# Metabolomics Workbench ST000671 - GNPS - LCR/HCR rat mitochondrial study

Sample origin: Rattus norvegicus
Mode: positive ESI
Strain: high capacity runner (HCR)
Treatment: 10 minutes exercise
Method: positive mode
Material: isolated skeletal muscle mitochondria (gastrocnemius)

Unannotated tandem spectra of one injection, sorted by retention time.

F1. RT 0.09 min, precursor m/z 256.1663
- abundant (above 33% of base peak): 239.1432
- less abundant (8-33%): 163.0761 154.9766
- low abundance (below 8%): 89.0589

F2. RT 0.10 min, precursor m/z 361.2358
- abundant (above 33% of base peak): 240.9865
- less abundant (8-33%): 301.0481 163.0752 154.9326
- low abundance (below 8%): 278.9220

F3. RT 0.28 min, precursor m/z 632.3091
- abundant (above 33% of base peak): 221.1276 177.1038 133.0797 89.0565
- less abundant (8-33%): 630.3676 265.1527 199.1161 124.0749 87.0408 73.0264

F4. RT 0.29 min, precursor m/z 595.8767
- abundant (above 33% of base peak): 221.1278 177.1042 133.0791 89.0566
- less abundant (8-33%): 594.3534 594.2695 265.1526 199.1144 124.0743 73.0264

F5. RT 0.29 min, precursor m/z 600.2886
- abundant (above 33% of base peak): 221.1365 177.1113 133.0856 89.0610
- less abundant (8-33%): 600.2907 598.5630 199.1262 146.0941 124.0802 73.0307

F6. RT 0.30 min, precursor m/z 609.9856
- abundant (above 33% of base peak): 609.9856 221.1375 177.1109 133.0855 89.0620
- less abundant (8-33%): 608.1840 309.1960 124.0813 87.0439 73.0305

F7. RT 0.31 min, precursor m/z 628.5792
- abundant (above 33% of base peak): 619.8685 221.1386 177.1124 133.0863 89.0610
- less abundant (8-33%): 611.3599 353.2170 124.0805 87.0459 73.0308

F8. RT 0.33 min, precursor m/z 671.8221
- abundant (above 33% of base peak): 671.8212 669.9150 221.1374 177.1115 133.0849 124.0818 89.0604
- less abundant (8-33%): 371.2221 353.2171 265.1663

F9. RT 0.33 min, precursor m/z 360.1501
- abundant (above 33% of base peak): 325.1003 163.0533 145.0432 127.0334 85.0257
- less abundant (8-33%): 343.1103 289.0796 259.0710 97.0249 69.0322

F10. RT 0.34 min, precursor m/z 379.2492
- abundant (above 33% of base peak): 379.2495 370.7357 362.2228 133.0860 89.0610
- less abundant (8-33%): 265.1640 221.1389 199.1242 177.1118 155.0990

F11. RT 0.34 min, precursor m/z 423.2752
- abundant (above 33% of base peak): 423.2750 414.7624 406.2486 365.1057
- less abundant (8-33%): 221.1390 203.0524 177.1126 133.0863 89.0610
- low abundance (below 8%): 415.2626

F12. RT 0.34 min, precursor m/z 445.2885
- abundant (above 33% of base peak): 445.2873 436.7752 428.2604 133.0861
- less abundant (8-33%): 221.1386 177.1119 89.0602
- low abundance (below 8%): 397.2491 265.1634 199.1257

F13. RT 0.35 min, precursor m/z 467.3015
- abundant (above 33% of base peak): 467.3002 458.7881 450.2751 133.0860
- less abundant (8-33%): 221.1380 177.1114 89.0610
- low abundance (below 8%): 459.2896 353.2166 199.1250

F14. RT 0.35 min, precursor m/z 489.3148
- abundant (above 33% of base peak): 489.3139 480.8015
- less abundant (8-33%): 472.2891 221.1380 177.1124 133.0863 89.0613
- low abundance (below 8%): 353.2121 292.8748 199.1245

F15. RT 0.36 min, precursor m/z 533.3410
- abundant (above 33% of base peak): 533.3403 524.8248
- less abundant (8-33%): 516.3121 133.0855
- low abundance (below 8%): 531.5671 484.1886 435.1711 381.0750 177.1099 89.0598

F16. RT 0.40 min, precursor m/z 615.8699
- abundant (above 33% of base peak): 615.8697
- less abundant (8-33%): 607.3558 585.2892 541.2621
- low abundance (below 8%): 497.2359 453.2104 409.1812 177.1108 133.0856 89.0605

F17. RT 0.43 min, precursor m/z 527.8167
- abundant (above 33% of base peak): 527.8173 519.3032
- less abundant (8-33%): 497.2376 453.2078 409.1808 365.1555 133.0853
- low abundance (below 8%): 321.1310 177.1125 89.0603

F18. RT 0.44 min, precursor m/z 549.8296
- abundant (above 33% of base peak): 549.8304
- less abundant (8-33%): 541.3193 541.2583 497.2351 453.2082 409.1855 365.1567
- low abundance (below 8%): 321.1323 133.0859 89.0617

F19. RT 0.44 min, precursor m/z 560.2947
- abundant (above 33% of base peak): 560.2997
- less abundant (8-33%): 431.1921
- low abundance (below 8%): 543.3245 277.2141 249.0941 233.1903 221.1129 165.0921 161.0436 117.0185

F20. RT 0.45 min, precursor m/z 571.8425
- abundant (above 33% of base peak): 571.8431
- less abundant (8-33%): 563.3290 541.2631 497.2309 453.2086 133.0862
- low abundance (below 8%): 409.1842 365.1543 177.1107 89.0614

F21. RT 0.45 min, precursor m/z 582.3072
- abundant (above 33% of base peak): 582.3069
- low abundance (below 8%): 510.2867 341.0946 133.0828

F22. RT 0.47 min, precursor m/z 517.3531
- abundant (above 33% of base peak): 517.3529 508.8390
- less abundant (8-33%): 500.3245 221.1397 177.1132 133.0864 89.0614
- low abundance (below 8%): 415.2550 327.2026 283.1759

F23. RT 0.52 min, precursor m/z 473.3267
- abundant (above 33% of base peak): 473.3253 464.8127
- less abundant (8-33%): 456.3009 283.1753 239.1467 221.1375 177.1121 147.0810 133.0863 89.0611

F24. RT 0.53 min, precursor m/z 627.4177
- abundant (above 33% of base peak): 627.4163
- less abundant (8-33%): 618.9028 133.0865
- low abundance (below 8%): 619.3997 608.3804 459.2853 415.2581 221.1382 177.1116 89.0612

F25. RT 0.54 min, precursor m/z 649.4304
- abundant (above 33% of base peak): 649.4283
- less abundant (8-33%): 640.9162
- low abundance (below 8%): 608.3765 591.3581 564.3585 277.2141 221.1378 177.1122 133.0858 89.0609

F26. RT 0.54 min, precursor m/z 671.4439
- abundant (above 33% of base peak): 671.4431
- less abundant (8-33%): 662.9302 133.0858
- low abundance (below 8%): 663.4330 652.4065 635.3812 608.3900 221.1378 177.1119 89.0611

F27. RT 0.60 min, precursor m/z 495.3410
- abundant (above 33% of base peak): 495.3381 486.8256
- less abundant (8-33%): 478.3114 430.7621 221.1375 177.1122 133.0860 89.0606
- low abundance (below 8%): 459.2810 283.1734

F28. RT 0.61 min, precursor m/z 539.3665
- abundant (above 33% of base peak): 539.3652 530.8534
- less abundant (8-33%): 177.1123 133.0858 89.0610
- low abundance (below 8%): 522.3406 474.7903 277.2146 233.1886 221.1377

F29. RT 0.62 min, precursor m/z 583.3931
- abundant (above 33% of base peak): 583.3913 574.8781
- less abundant (8-33%): 177.1110 133.0857
- low abundance (below 8%): 575.3801 564.3555 518.8148 277.2164 221.1381 89.0610

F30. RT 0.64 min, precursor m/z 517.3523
- abundant (above 33% of base peak): 517.3511 508.8389
- less abundant (8-33%): 452.7771 277.2151 177.1116 133.0859 89.0611
- low abundance (below 8%): 509.3392 233.1903 221.1388
